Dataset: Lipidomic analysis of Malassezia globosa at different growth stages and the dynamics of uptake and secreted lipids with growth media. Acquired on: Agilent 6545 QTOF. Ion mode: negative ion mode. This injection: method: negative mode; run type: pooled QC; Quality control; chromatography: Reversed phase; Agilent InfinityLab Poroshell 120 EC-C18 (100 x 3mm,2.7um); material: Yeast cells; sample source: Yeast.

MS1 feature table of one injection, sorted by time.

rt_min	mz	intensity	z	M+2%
15.66	177.016	1.3e3	-	-
15.66	558.332	1.2e3	-	-
15.66	1199.289	1.2e3	-	-
15.67	240.061	2.2e3	-	-
15.67	1240.284	2.0e3	-	-
15.67	1200.289	1.5e3	1	61
15.68	1257.281	1.4e3	-	-
15.68	241.058	1.2e3	-	-
15.68	224.029	1.1e3	-	-
15.68	1269.293	1.7e3	-	-
15.68	1271.294	1.4e3	1	-
15.69	163.003	1.2e3	-	-
15.70	284.269	1.2e3	-	-
15.71	192.015	1.1e3	-	-
15.74	125.900	1.2e3	-	-
15.75	1197.274	1.3e3	1	91
15.75	1152.268	3.0e3	-	-
15.75	1127.269	1.6e3	1	57
15.76	1181.279	2.4e3	1	74
15.76	1083.278	1.3e3	1	103
15.79	163.003	1.1e3	-	-
15.79	231.013	1.1e3	-	-
15.80	249.023	1.5e3	-	-
15.81	186.956	1.2e3	-	-
15.81	112.006	1.8e3	-	-
15.81	128.998	1.6e3	-	-
15.82	265.149	1.2e3	-	-
15.82	284.268	1.1e3	-	-
15.82	220.027	1.2e3	-	-
15.82	1125.217	1.0e3	1	-
15.84	168.836	1.3e3	-	-
15.85	234.027	1.1e3	-	-
15.85	490.319	1.1e3	-	-
15.86	657.395	2.4e3	1	-
15.87	429.304	1.3e3	-	-
15.91	218.053	1.4e3	-	-
15.91	160.009	1.1e3	-	-
15.91	1107.278	1.1e3	1	81
15.91	104.001	1.2e3	-	-
15.92	218.929	2.0e3	-	-
15.92	161.004	1.5e3	-	-
15.92	172.830	1.5e3	-	-
15.95	129.004	1.1e3	-	-
15.97	219.011	1.1e3	-	-
15.98	231.013	1.4e3	-	-
15.99	116.929	1.3e3	-	-
16.00	105.017	1.5e3	-	-
16.00	174.024	1.4e3	-	-
16.01	176.019	1.3e3	-	-
16.03	146.012	2.2e3	-	-
16.05	160.010	1.1e3	-	-
16.06	501.307	1.1e3	-	-
16.06	490.321	1.0e3	-	-
16.10	248.024	1.8e3	-	-
16.10	513.329	1.7e3	-	-
16.10	626.550	1.0e3	-	-
16.13	247.025	1.2e3	-	-
16.16	443.350	1.1e3	-	-
16.20	219.010	1.3e3	-	-
16.21	613.523	1.3e3	-	-
16.23	532.321	1.5e3	-	-
16.23	177.017	1.1e3	-	-
16.23	189.023	1.1e3	-	-
16.24	148.008	1.5e3	-	-
16.25	145.049	1.0e3	-	-
16.26	955.971	1.8e3	-	-
16.26	123.902	1.3e3	-	-
16.26	161.004	1.1e3	-	-
16.29	247.026	1.1e3	-	-
16.30	234.025	1.4e3	-	-
16.31	129.002	1.1e3	-	-
16.32	160.009	1.4e3	-	-
16.32	1063.252	1.3e3	-	-
16.33	159.021	1.0e3	-	-
16.34	231.014	1.2e3	-	-
16.35	154.984	1.2e3	-	-
16.35	461.332	1.1e3	-	-
16.35	462.313	1.3e3	-	-
16.36	1064.252	1.3e3	1	-
16.36	189.023	1.1e3	-	-
16.37	186.957	1.2e3	-	-
16.37	247.024	1.1e3	-	-
16.37	247.061	1.7e3	-	-
16.38	173.010	1.1e3	-	-
16.39	168.836	1.1e3	-	-
16.40	235.023	1.2e3	-	-
16.43	517.322	1.9e3	-	-
16.44	104.997	2.7e3	-	-
16.45	148.008	1.7e3	-	-
16.45	235.023	1.5e3	-	-
16.46	202.997	2.0e3	-	-
16.46	202.002	1.8e3	-	-
16.48	187.003	3.1e3	-	-
16.48	339.201	2.7e3	1	-
16.48	337.206	1.8e3	-	-
16.49	118.997	1.1e3	-	-
16.49	529.322	1.0e3	-	-
16.49	490.320	1.0e3	-	-
16.50	128.999	2.1e3	-	-
16.50	265.148	1.2e3	-	-
16.51	418.326	1.2e3	-	-
16.52	560.331	1.0e3	-	-
16.52	1175.779	1.2e3	-	-
16.53	501.307	1.1e3	-	-
16.53	1055.048	1.8e3	1	103
16.53	156.014	1.7e3	-	-
16.53	112.007	1.6e3	-	-
16.53	218.032	1.5e3	-	-
16.53	490.314	1.2e3	-	-
16.55	445.319	1.3e3	-	-
16.55	160.008	1.2e3	-	-
16.55	116.025	1.1e3	-	-
16.55	326.189	1.1e3	-	-
16.56	516.324	3.1e3	-	-
16.56	162.007	1.0e3	-	-
16.57	207.010	1.6e3	-	-
16.57	139.007	1.3e3	-	-
16.57	878.127	1.1e3	1	67
16.57	949.164	1.3e3	-	-
16.57	877.126	1.2e3	-	-
16.58	787.076	1.1e3	-	-
16.59	950.165	1.2e3	-	-
16.60	951.163	1.2e3	1	-
16.60	174.024	1.2e3	-	-
16.61	247.025	1.1e3	-	-
16.62	501.324	1.0e3	-	-
16.62	132.868	1.3e3	-	-
16.63	147.009	2.8e3	-	-
16.63	163.004	1.1e3	-	-
16.63	129.003	1.0e3	-	-
16.63	755.515	1.4e3	-	-
16.64	189.021	1.0e3	-	-
16.65	656.517	1.3e3	-	-
16.65	754.516	1.1e3	-	-
16.65	726.505	2.9e3	-	-
16.67	314.080	2.0e3	-	-
16.67	1273.308	1.8e3	1	106
16.67	102.005	1.2e3	-	-
16.67	240.060	1.8e3	-	-
16.67	1344.313	1.8e3	-	-
16.67	1291.302	1.2e3	-	-
16.67	1228.302	1.1e3	1	61
16.68	166.042	1.3e3	-	-
16.68	1346.310	1.3e3	1	68
16.68	1289.304	1.0e3	1	-
16.68	149.008	1.8e3	-	-
16.68	1343.314	1.3e3	-	-
16.68	1247.310	1.1e3	1	-
16.69	1314.303	2.0e3	-	-
16.69	315.077	1.5e3	-	-
16.69	241.058	1.5e3	-	-
16.70	1345.312	1.7e3	-	-
16.70	1358.308	1.1e3	1	-
16.70	297.048	1.1e3	-	-
16.71	129.004	1.2e3	-	-
16.71	462.312	1.4e3	-	-
16.73	193.011	1.2e3	-	-
16.73	129.000	1.1e3	-	-
16.74	529.320	1.1e3	-	-
16.75	142.925	1.2e3	-	-
16.75	501.323	1.2e3	-	-
16.77	129.004	1.2e3	-	-
16.81	160.008	1.2e3	-	-
16.81	753.514	1.1e3	1	-
16.83	202.999	1.0e3	-	-
16.84	1201.285	1.8e3	-	-
16.86	1226.287	2.5e3	-	-
16.86	1271.295	1.2e3	1	-
16.86	1255.298	1.7e3	1	-
16.87	1158.297	2.0e3	1	68
16.87	176.019	1.4e3	-	-
16.87	1213.287	1.0e3	-	-
16.87	173.010	1.4e3	-	-
16.87	175.874	1.3e3	-	-
16.87	1202.287	1.2e3	1	64
16.88	1157.297	1.7e3	-	-
16.92	1197.237	1.1e3	1	93
16.93	246.064	1.2e3	-	-
16.93	105.017	1.7e3	-	-
16.96	247.061	1.2e3	-	-
16.97	220.026	1.3e3	-	-
16.97	503.322	1.3e3	-	-
16.97	102.005	1.1e3	-	-
16.98	235.023	1.2e3	-	-
17.00	461.331	1.3e3	-	-
17.01	443.321	1.1e3	-	-
17.01	160.009	1.1e3	-	-
17.02	460.315	2.8e3	-	-
17.03	104.001	1.7e3	-	-
17.03	190.019	1.7e3	-	-
17.03	219.029	1.3e3	-	-
17.03	247.025	1.0e3	-	-
17.05	560.330	1.1e3	-	-
17.06	123.902	1.4e3	-	-
17.06	997.080	1.3e3	-	-
17.07	1085.130	2.6e3	1	-
17.07	995.080	1.7e3	-	-
17.07	1157.169	1.5e3	1	-
17.07	504.322	1.0e3	-	-
17.08	1087.129	2.5e3	1	46
17.08	1159.169	1.8e3	1	50
17.08	996.080	1.5e3	-	-
17.09	532.320	1.8e3	-	-
17.09	147.064	1.0e3	-	-
17.11	119.025	1.0e3	-	-
17.12	527.449	1.4e3	-	-
17.12	284.269	1.1e3	-	-
17.14	714.626	1.7e3	-	-
17.16	713.623	2.9e3	-	-
17.16	558.332	1.4e3	-	-
17.17	113.003	2.4e3	-	-
17.17	161.010	1.0e3	-	-
17.18	193.012	1.1e3	-	-
17.18	172.830	1.3e3	-	-
17.19	128.999	1.6e3	-	-
17.19	219.030	1.2e3	-	-
17.20	206.014	1.3e3	-	-
17.21	247.063	1.3e3	-	-
17.22	174.024	1.4e3	-	-
17.23	191.016	2.0e3	-	-
17.23	461.330	1.1e3	-	-
17.23	107.025	1.1e3	-	-
17.25	474.312	1.1e3	-	-
17.25	218.014	1.1e3	-	-
17.26	473.312	2.0e3	-	-
17.26	145.049	1.1e3	-	-
17.28	1025.163	1.4e3	-	-
17.28	556.370	1.1e3	-	-
17.28	187.003	2.7e3	-	-
17.29	1026.163	1.7e3	-	-
17.29	104.001	1.4e3	-	-
17.29	125.900	1.1e3	-	-
17.29	219.049	2.0e3	-	-
17.29	490.322	1.1e3	1	-
17.29	231.014	1.0e3	-	-
17.30	105.017	1.6e3	-	-
17.30	429.285	1.1e3	-	-
17.32	165.041	1.2e3	-	-
17.33	116.929	1.5e3	-	-
17.34	139.007	1.6e3	-	-
17.34	190.019	1.6e3	-	-
17.34	192.015	1.5e3	-	-
17.35	1027.162	1.2e3	1	-
17.35	503.318	1.2e3	-	-
17.35	247.062	1.0e3	-	-
17.38	1218.136	1.2e3	-	-
17.39	1220.130	1.1e3	1	-
17.39	116.026	1.0e3	-	-
17.40	415.322	1.6e3	-	-
17.41	530.321	2.3e3	-	-
17.41	501.306	1.1e3	-	-
17.42	219.029	1.5e3	-	-
17.42	177.017	1.2e3	-	-
17.42	159.021	1.1e3	-	-
17.42	232.013	1.5e3	-	-
17.43	128.001	1.4e3	-	-
17.43	112.007	1.3e3	-	-
17.44	148.008	1.8e3	-	-
17.45	1137.272	1.3e3	-	-
17.45	247.025	1.1e3	-	-
17.45	156.014	1.2e3	-	-
17.46	505.319	1.1e3	-	-
17.46	175.873	1.0e3	-	-
17.47	1138.271	1.2e3	1	64
17.49	246.027	1.2e3	-	-
17.49	177.002	1.2e3	-	-
17.50	1087.129	2.3e3	1	49
17.50	1158.170	1.9e3	-	-
17.50	161.005	1.2e3	-	-
17.50	189.022	1.1e3	-	-
17.52	1085.130	2.8e3	1	-
17.52	996.081	1.9e3	1	-
17.52	1157.169	1.8e3	-	-
17.52	246.065	1.1e3	-	-
17.52	1176.180	1.1e3	-	-
17.52	1159.168	2.0e3	1	50
17.52	995.080	1.7e3	-	-
17.53	529.323	1.2e3	-	-
17.53	218.928	1.6e3	-	-
17.54	139.007	1.6e3	-	-
17.54	335.013	1.4e3	-	-
17.56	154.984	1.2e3	-	-
17.57	532.321	1.6e3	1	-
17.59	220.027	1.1e3	-	-
17.59	472.315	1.5e3	-	-
17.60	429.303	1.7e3	-	-
17.60	458.316	1.4e3	-	-
17.60	1322.328	1.0e3	1	88
17.61	1347.326	1.7e3	-	-
17.61	1417.331	1.3e3	1	98
17.62	218.053	1.1e3	-	-
17.62	1433.327	1.0e3	1	-
17.63	149.007	2.1e3	-	-
17.63	1348.328	1.7e3	1	90
17.63	1388.321	1.5e3	-	-
17.63	297.049	1.1e3	-	-
17.63	207.009	1.1e3	-	-
17.63	1404.316	1.0e3	-	-
17.64	490.319	1.1e3	-	-
17.64	166.042	1.5e3	-	-
17.68	232.012	1.5e3	-	-
17.69	415.321	1.3e3	-	-
17.69	297.154	1.2e3	-	-
17.70	146.012	1.8e3	-	-
17.71	340.204	1.1e3	-	-
17.72	501.307	1.4e3	-	-
17.72	452.296	1.1e3	-	-
17.73	445.318	1.4e3	-	-
17.73	825.629	1.1e3	1	-
17.74	326.189	1.2e3	-	-
17.75	187.003	1.9e3	-	-
17.75	471.382	1.7e3	-	-
17.75	156.014	1.5e3	-	-
17.76	233.009	2.3e3	-	-
17.77	443.351	1.7e3	-	-
17.77	218.052	1.0e3	-	-
17.80	1175.780	1.2e3	-	-
17.84	730.622	1.1e3	-	-
17.85	415.321	1.8e3	-	-
17.85	1027.869	1.1e3	-	-
17.86	1026.164	1.4e3	1	61
17.87	1231.316	2.0e3	1	94
17.88	234.026	1.6e3	-	-
17.88	1275.306	1.4e3	1	92
17.88	1331.313	1.4e3	1	59
17.88	1329.317	1.5e3	-	-
17.89	1288.303	1.2e3	-	-
17.90	1300.306	2.5e3	-	-
17.90	1025.164	1.4e3	-	-
17.90	1330.314	1.6e3	-	-
17.93	1159.169	1.1e3	-	-
17.93	102.005	1.2e3	-	-
17.94	1271.256	1.2e3	1	-
17.94	118.997	1.2e3	-	-
17.95	235.024	1.1e3	-	-
17.96	1273.255	1.4e3	1	51
17.96	132.867	1.3e3	-	-
17.97	217.013	1.0e3	-	-
17.99	490.318	1.1e3	-	-
18.03	218.032	1.4e3	-	-
18.04	461.330	1.5e3	-	-
18.04	168.836	1.1e3	-	-
18.05	175.021	1.6e3	-	-
18.05	413.310	1.2e3	-	-
18.06	246.026	1.2e3	-	-
18.07	472.315	1.6e3	-	-
18.07	1158.170	1.3e3	-	-
18.07	217.012	1.2e3	-	-
18.08	112.006	1.8e3	-	-
18.09	561.327	1.2e3	-	-
18.10	134.895	1.3e3	-	-
18.10	192.015	1.0e3	-	-
18.11	785.546	1.3e3	1	-
18.11	742.536	1.1e3	-	-
18.12	1219.136	3.0e3	1	-
18.12	1218.136	2.1e3	-	-
18.12	741.534	1.3e3	-	-
18.13	729.536	2.1e3	1	-
18.13	753.539	1.6e3	-	-
18.13	798.545	1.1e3	-	-
18.13	684.549	2.5e3	-	-
18.13	782.549	2.0e3	-	-
18.13	799.543	1.7e3	1	-
18.13	702.537	1.2e3	-	-
18.14	728.539	1.6e3	-	-
18.14	444.321	1.1e3	-	-
18.14	783.546	3.0e3	1	29
18.15	173.010	1.3e3	-	-
18.15	381.232	1.1e3	-	-
18.19	461.329	1.4e3	-	-
18.21	154.984	1.2e3	-	-
18.23	461.330	1.3e3	-	-
18.23	163.003	1.3e3	-	-
18.24	490.321	1.1e3	-	-
18.24	148.008	1.6e3	-	-
18.24	452.295	1.2e3	-	-
18.26	186.007	1.4e3	-	-
18.27	1011.873	3.0e3	1	31
18.27	156.014	1.3e3	-	-
18.27	128.002	1.2e3	-	-
18.27	312.173	1.1e3	-	-
18.28	247.061	1.3e3	-	-
18.28	161.004	1.1e3	-	-
18.29	503.321	1.4e3	-	-
18.30	116.928	1.8e3	-	-
18.30	219.028	1.4e3	-	-
18.30	220.027	1.2e3	-	-
18.31	146.012	2.0e3	-	-
18.31	177.001	1.3e3	-	-
18.32	218.032	1.4e3	-	-
18.32	418.326	1.2e3	-	-
18.34	162.006	1.1e3	-	-
18.34	505.318	1.0e3	-	-
18.35	176.005	1.2e3	-	-
18.37	186.956	1.2e3	-	-
18.37	182.988	1.1e3	-	-
18.38	190.019	1.6e3	-	-
18.39	203.016	3.0e3	-	-
18.41	462.314	1.4e3	-	-
18.41	173.010	1.0e3	-	-
